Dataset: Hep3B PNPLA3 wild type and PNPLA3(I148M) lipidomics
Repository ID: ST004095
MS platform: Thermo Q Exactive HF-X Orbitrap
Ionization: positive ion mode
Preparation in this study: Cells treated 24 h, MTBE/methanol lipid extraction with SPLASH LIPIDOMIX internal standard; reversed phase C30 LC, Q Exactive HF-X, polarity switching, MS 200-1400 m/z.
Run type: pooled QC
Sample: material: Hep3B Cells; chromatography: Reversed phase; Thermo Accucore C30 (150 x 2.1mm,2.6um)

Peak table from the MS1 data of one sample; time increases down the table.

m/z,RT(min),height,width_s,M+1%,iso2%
1252.1743,21.32,1.1e6,4,-,-
246.1011,21.32,1.1e6,5,-,-
965.7926,21.32,9.7e5,5,81,-
1038.9069,21.32,9.5e5,6,-,-
408.3681,21.32,8.7e5,14,-,-
496.4203,21.32,7.6e5,12,-,-
219.2105,21.32,6.5e5,4,-,-
314.3241,21.32,6.1e5,10,-,-
1367.2338,21.33,2.5e6,7,97,47
987.8321,21.33,2.4e6,7,75,30
1000.8903,21.33,2.2e6,9,54,29
383.3304,21.33,1.7e6,6,-,-
954.8470,21.33,1.5e6,4,86,-
391.2837,21.33,1.1e6,15,-,-
1806.6505,21.33,9.0e5,5,-,-
565.5664,21.33,8.9e5,15,-,-
1304.2051,21.33,7.9e5,8,-,-
290.2686,21.33,7.6e5,12,-,-
211.1327,21.33,7.0e5,11,-,-
665.5981,21.35,4.2e6,32,-,-
1846.6778,21.35,7.8e5,9,120,-
256.2632,21.35,7.1e5,13,-,-
974.8734,21.36,7.1e6,5,59,19
890.8164,21.36,5.5e6,4,52,-
939.7778,21.36,5.1e6,5,59,25
1820.6672,21.36,2.4e6,4,54,33
961.8168,21.36,2.4e6,10,73,-
961.8984,21.36,1.7e6,4,-,-
1393.2482,21.36,1.5e6,5,-,-
617.5496,21.36,1.3e6,8,49,-
1619.4645,21.36,1.1e6,6,127,-
927.0404,21.36,9.1e5,5,-,-
1395.2547,21.36,8.5e5,4,-,-
977.7937,21.36,8.4e5,8,-,-
285.2421,21.36,7.5e5,7,-,-
229.7079,21.36,7.5e5,4,-,-
218.2112,21.36,7.2e5,11,-,-
911.7520,21.36,6.3e5,5,-,-
928.0553,21.36,5.8e5,4,-,-
970.8787,21.38,7.5e6,12,83,-
619.5654,21.38,6.8e6,6,40,9
723.6011,21.38,5.7e6,225,60,17
902.8176,21.38,5.4e6,4,53,-
876.8018,21.38,4.6e6,4,46,-
862.8213,21.38,4.5e6,5,63,-
850.7837,21.38,2.9e6,6,52,-
1419.2671,21.38,1.8e6,4,80,-
1593.4463,21.38,1.7e6,4,75,77
848.7697,21.38,1.7e6,6,-,-
589.5547,21.38,1.6e6,4,-,-
704.6300,21.38,1.6e6,225,-,-
1027.9115,21.38,1.2e6,12,67,-
217.1045,21.38,9.7e5,18,-,-
874.7829,21.38,9.3e5,10,69,-
825.7728,21.38,9.2e5,10,-,-
1832.6672,21.38,8.9e5,6,-,-
688.5204,21.38,7.7e5,12,-,-
512.3005,21.38,6.6e5,10,-,-
1857.6804,21.38,6.5e5,5,114,66
591.5343,21.39,4.5e6,7,39,-
864.7982,21.39,3.0e6,4,47,-
1793.6472,21.39,2.9e6,4,122,78
942.8480,21.39,2.4e6,4,84,-
967.8790,21.39,1.7e6,31,-,-
760.5822,21.39,1.3e6,24,-,-
707.6049,21.39,1.2e6,26,-,-
1567.4334,21.39,9.4e5,8,103,50
743.6771,21.39,8.3e5,12,-,-
732.5496,21.39,8.2e5,12,-,-
1329.2193,21.39,7.2e5,8,100,-
204.0977,21.39,6.1e5,12,-,-
743.6407,21.39,5.9e5,8,-,-
948.8574,21.41,8.2e6,5,60,26
913.7612,21.41,4.9e6,5,60,26
1767.6312,21.41,2.5e6,5,116,81
614.4828,21.41,1.5e6,30,-,-
713.6553,21.41,1.1e6,10,-,-
352.2454,21.41,9.1e5,9,-,-
504.0407,21.41,8.8e5,11,-,-
1039.8650,21.41,8.7e5,6,79,-
1051.9131,21.41,8.0e5,7,-,-
223.2041,21.41,6.5e5,5,-,-
1884.6970,21.41,6.2e5,6,-,-
836.8056,21.42,3.4e6,5,67,-
996.8942,21.42,3.2e6,10,77,-
1060.9262,21.42,2.6e6,9,81,39
563.5393,21.42,1.8e6,6,48,-
885.0868,21.42,1.5e6,5,67,-
901.6925,21.42,1.1e6,4,-,-
1005.8559,21.42,9.8e5,13,-,-
593.5496,21.44,4.7e6,5,45,-
1742.6173,21.44,1.4e6,4,-,-
871.7722,21.45,6.5e6,5,68,25
565.5185,21.45,2.3e6,9,47,-
1265.1861,21.45,2.2e6,4,87,-
887.7469,21.45,1.7e6,5,-,-
923.8471,21.45,1.7e6,5,31,-
888.7493,21.45,1.6e6,6,-,-
271.1513,21.45,1.0e6,9,-,-
381.3513,21.45,9.2e5,5,-,-
